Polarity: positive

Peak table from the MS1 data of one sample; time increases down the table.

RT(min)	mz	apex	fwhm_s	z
15.30	165.990	6.6e1	15	-
15.30	575.506	6.3e1	12	-
15.30	505.088	6.1e1	7	-
15.30	459.328	5.6e1	4	-
15.30	586.040	3.8e1	9	-
15.30	172.987	3.6e1	7	-
15.30	514.513	3.4e1	9	-
15.30	407.328	3.3e1	11	-
15.31	566.534	1.3e2	21	-
15.31	598.491	9.4e1	3	1
15.31	557.438	7.6e1	5	-
15.31	446.106	5.0e1	7	-
15.31	568.453	4.7e1	4	-
15.31	613.496	4.6e1	7	-
15.31	698.597	4.0e1	4	-
15.31	509.462	1.2e2	7	-
15.31	537.495	1.1e2	15	-
15.31	530.450	1.1e2	16	-
15.31	454.422	9.3e1	4	-
15.31	618.561	8.3e1	5	-
15.31	615.485	8.1e1	5	-
15.31	582.561	8.0e1	8	-
15.31	282.273	7.7e1	7	-
15.31	408.347	6.3e1	9	-
15.31	621.571	4.9e1	5	-
15.31	426.386	4.7e1	9	-
15.31	590.036	4.6e1	6	-
15.31	457.332	4.5e1	3	-
15.31	500.387	4.0e1	5	-
15.31	447.104	3.7e1	8	-
15.32	582.184	1.3e2	8	1
15.32	464.407	1.1e2	40	-
15.32	535.475	9.2e1	5	-
15.32	516.438	8.6e1	5	-
15.32	540.421	7.4e1	15	-
15.32	527.409	6.0e1	8	-
15.32	463.385	5.6e1	6	-
15.32	716.538	5.0e1	7	-
15.32	555.540	5.0e1	9	-
15.32	433.339	4.0e1	6	-
